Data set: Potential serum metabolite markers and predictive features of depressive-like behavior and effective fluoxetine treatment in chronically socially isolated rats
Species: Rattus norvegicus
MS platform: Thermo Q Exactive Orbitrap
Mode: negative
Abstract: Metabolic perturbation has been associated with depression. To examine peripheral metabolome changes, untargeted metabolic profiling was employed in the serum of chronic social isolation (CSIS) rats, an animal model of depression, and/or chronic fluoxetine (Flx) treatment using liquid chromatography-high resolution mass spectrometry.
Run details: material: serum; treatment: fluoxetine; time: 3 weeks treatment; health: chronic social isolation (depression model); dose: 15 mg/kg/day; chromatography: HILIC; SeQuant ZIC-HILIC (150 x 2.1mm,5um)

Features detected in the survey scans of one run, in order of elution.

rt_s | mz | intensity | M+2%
1182 | 129.0570 | 4.4e5 | -
1182 | 126.9372 | 3.9e5 | -
1182 | 116.9085 | 2.1e5 | -
1182 | 302.9419 | 9.4e3 | -
1182 | 405.0000 | 7.0e3 | -
1185 | 89.0541 | 7.9e3 | -
1188 | 77.0155 | 1.1e4 | -
1192 | 75.0090 | 3.4e5 | -
1192 | 398.9832 | 1.4e4 | -
1192 | 422.9443 | 1.1e4 | -
1195 | 89.0341 | 5.1e4 | -
1195 | 354.9571 | 1.7e4 | -
1198 | 129.0570 | 4.4e5 | -
1198 | 91.0293 | 2.7e5 | -
1198 | 182.9468 | 1.4e4 | -
1198 | 112.9911 | 1.4e4 | -
1201 | 263.0085 | 3.9e4 | -
1201 | 174.9487 | 3.0e4 | -
1201 | 330.9959 | 2.7e4 | -
1201 | 372.9010 | 2.0e4 | -
1201 | 416.9276 | 1.8e4 | -
1201 | 174.9672 | 1.3e4 | -
1201 | 310.9308 | 1.2e4 | -
1201 | 434.8717 | 1.1e4 | -
1201 | 504.9794 | 9.1e3 | -
1205 | 146.9624 | 4.1e5 | -
1205 | 218.9827 | 2.9e5 | -
1205 | 304.9139 | 1.1e5 | -
1205 | 118.9675 | 1.0e5 | -
1205 | 178.9498 | 8.7e4 | -
1205 | 89.0018 | 5.7e4 | -
1205 | 286.9696 | 5.3e4 | -
1205 | 348.9402 | 4.7e4 | -
1205 | 320.8862 | 4.5e4 | -
1205 | 191.9471 | 2.6e4 | -
1205 | 392.9665 | 2.0e4 | -
1205 | 136.9335 | 1.0e4 | -
1205 | 386.8942 | 9.9e3 | -
1205 | 528.9410 | 9.5e3 | -
1205 | 232.9983 | 8.9e3 | -
1205 | 440.8886 | 8.6e3 | -
1205 | 150.9552 | 8.4e3 | -
1205 | 121.0056 | 8.0e3 | -
1205 | 80.9172 | 7.7e3 | -
1205 | 388.8738 | 7.7e3 | -
1205 | 294.8850 | 6.9e3 | -
1208 | 242.9435 | 6.2e4 | -
1208 | 164.9282 | 4.4e4 | -
1208 | 174.9495 | 3.1e4 | -
1208 | 130.9668 | 2.6e4 | -
1208 | 94.0055 | 7.2e3 | -
1208 | 452.9220 | 7.2e3 | -
1208 | 174.8954 | 7.1e3 | -
1211 | 318.9068 | 1.6e4 | -
1211 | 166.9253 | 1.4e4 | -
1211 | 478.8980 | 9.9e3 | -
1211 | 172.9776 | 8.6e3 | -
1211 | 159.9802 | 8.2e3 | -
1211 | 177.9531 | 7.7e3 | -
1215 | 75.0090 | 3.5e5 | -
1215 | 188.9725 | 7.9e4 | -
1215 | 208.9541 | 1.6e4 | -
1215 | 235.9726 | 1.4e4 | -
1215 | 176.8441 | 1.1e4 | -
1215 | 484.9148 | 9.3e3 | -
1215 | 384.9353 | 9.1e3 | -
1215 | 216.9670 | 7.9e3 | -
1218 | 460.9535 | 1.8e4 | -
1218 | 122.0342 | 9.9e3 | -
1218 | 134.0372 | 7.4e3 | -
1218 | 86.0254 | 6.9e3 | -
1218 | 221.9929 | 6.7e3 | -
1221 | 89.0482 | 5.9e4 | -
1221 | 163.0411 | 7.4e3 | -
1221 | 125.0369 | 6.8e3 | -
1224 | 89.0342 | 4.4e4 | -
1224 | 161.0273 | 9.4e3 | -
1224 | 210.9512 | 8.2e3 | -
1224 | 78.9595 | 7.2e3 | -
1224 | 118.0172 | 6.7e3 | -
1228 | 89.0224 | 3.4e5 | -
1228 | 186.9236 | 7.3e3 | -
1231 | 89.0150 | 4.2e4 | -
1231 | 159.0309 | 9.4e3 | -
1234 | 91.0293 | 2.6e5 | -
1234 | 118.9054 | 1.9e5 | -
1234 | 77.0157 | 1.3e4 | -
1238 | 89.0342 | 5.4e4 | -
1238 | 236.1057 | 7.4e3 | -
1241 | 101.0254 | 2.2e5 | -
1241 | 87.0207 | 8.9e3 | -
1241 | 173.1190 | 8.6e3 | -
1241 | 86.0253 | 8.2e3 | -
1241 | 94.9816 | 6.7e3 | -
1244 | 128.9343 | 2.5e5 | -
1244 | 152.0364 | 7.1e3 | -
1247 | 122.0009 | 9.9e3 | -
1247 | 103.9531 | 9.1e3 | -
1247 | 121.9145 | 7.9e3 | -
1251 | 75.0090 | 3.3e5 | -
1254 | 203.9372 | 2.5e4 | -
1254 | 157.0879 | 1.3e4 | -
1254 | 146.9429 | 7.5e3 | -
1257 | 101.0254 | 2.3e5 | -
1257 | 121.0308 | 9.6e4 | -
1257 | 108.0468 | 1.3e4 | -
1257 | 139.0048 | 9.7e3 | -
1257 | 178.8441 | 7.0e3 | -
1257 | 247.8716 | 6.7e3 | -
1261 | 89.0472 | 7.0e4 | -
1261 | 115.0221 | 2.4e4 | -
1261 | 89.0038 | 2.3e4 | -
1264 | 112.9911 | 1.2e4 | -
1264 | 88.9580 | 6.9e3 | -
1264 | 166.0519 | 6.9e3 | -
1267 | 114.0573 | 9.3e3 | -
1267 | 199.0270 | 8.0e3 | -
1267 | 129.9610 | 7.5e3 | -
1267 | 146.0260 | 7.0e3 | -
1270 | 61.9882 | 4.8e5 | -
1270 | 160.8430 | 4.8e5 | -
1270 | 126.9372 | 4.3e5 | -
1270 | 75.0091 | 3.2e5 | -
1270 | 116.9085 | 2.6e5 | -
1270 | 118.9054 | 2.5e5 | -
1270 | 78.9191 | 9.4e3 | -
1270 | 360.9740 | 6.8e3 | -
1274 | 162.8401 | 4.6e5 | -
1274 | 132.8691 | 4.4e5 | -
1274 | 129.0570 | 4.4e5 | -
1274 | 101.0254 | 2.2e5 | -
1274 | 158.9795 | 4.7e4 | -
1274 | 229.9372 | 7.9e3 | -
1274 | 155.0724 | 7.3e3 | -
1274 | 148.9712 | 7.0e3 | -
1277 | 75.0089 | 3.2e5 | -
1277 | 91.0292 | 2.5e5 | -
1277 | 89.0466 | 7.0e4 | -
1277 | 89.0020 | 6.9e4 | -
1277 | 165.9068 | 9.0e3 | -
1277 | 170.8342 | 7.5e3 | -
1280 | 89.0510 | 1.2e4 | -
1280 | 129.0400 | 9.5e3 | -
1280 | 221.1550 | 8.0e3 | -
1280 | 207.9317 | 7.3e3 | -
1284 | 120.9025 | 8.0e4 | -
1284 | 89.0338 | 5.3e4 | -
1284 | 84.9436 | 1.4e4 | -
1284 | 337.0128 | 9.0e3 | -
1287 | 170.9452 | 7.1e3 | -
1287 | 88.9887 | 7.1e3 | -
1293 | 116.0447 | 8.7e3 | -
1297 | 112.9911 | 1.3e4 | -
1297 | 172.0625 | 7.3e3 | -
1300 | 61.9882 | 4.9e5 | -
1300 | 75.0089 | 3.2e5 | -
1300 | 229.9526 | 1.5e4 | -
1300 | 186.0463 | 1.3e4 | -
1300 | 164.8919 | 1.2e4 | -
1300 | 80.9172 | 1.0e4 | -
1300 | 368.9501 | 8.6e3 | -
1303 | 71.0139 | 8.8e4 | -
1303 | 94.0395 | 7.4e3 | -
1310 | 171.1036 | 1.5e4 | -
1310 | 122.8996 | 1.0e4 | -
1310 | 326.9034 | 9.6e3 | -
1310 | 122.8956 | 8.9e3 | -
1310 | 360.9737 | 8.3e3 | -
1313 | 306.9191 | 9.1e3 | -
1313 | 452.9227 | 7.1e3 | -
1317 | 145.0518 | 4.6e4 | -
1317 | 89.0340 | 3.9e4 | -
1317 | 292.9867 | 1.6e4 | -
1317 | 222.8995 | 8.4e3 | -
1317 | 162.0207 | 8.2e3 | -
1317 | 245.8747 | 7.4e3 | -
1317 | 155.0724 | 6.9e3 | -
1320 | 132.8691 | 4.6e5 | -
1320 | 101.0254 | 2.0e5 | -
1320 | 187.0427 | 5.2e4 | -
1320 | 112.9830 | 1.2e4 | -
1320 | 121.0057 | 9.0e3 | -
1323 | 160.8430 | 5.1e5 | -
1323 | 118.9054 | 2.3e5 | -
1323 | 122.0260 | 1.1e5 | -
1323 | 221.0127 | 1.9e4 | -
1323 | 145.0882 | 1.8e4 | -
1323 | 95.0257 | 9.1e3 | -
1323 | 240.9471 | 7.0e3 | -
1326 | 126.9372 | 4.2e5 | -
1326 | 89.0474 | 6.8e4 | -
1326 | 169.0879 | 1.0e4 | -
1326 | 265.1477 | 8.7e3 | -
1326 | 78.9594 | 7.0e3 | -
1330 | 75.0090 | 3.4e5 | -
1330 | 82.9464 | 2.3e4 | -
1330 | 178.9785 | 1.3e4 | -
1330 | 236.1058 | 7.6e3 | -
1333 | 89.0165 | 5.2e4 | -
1333 | 85.0299 | 8.9e3 | -
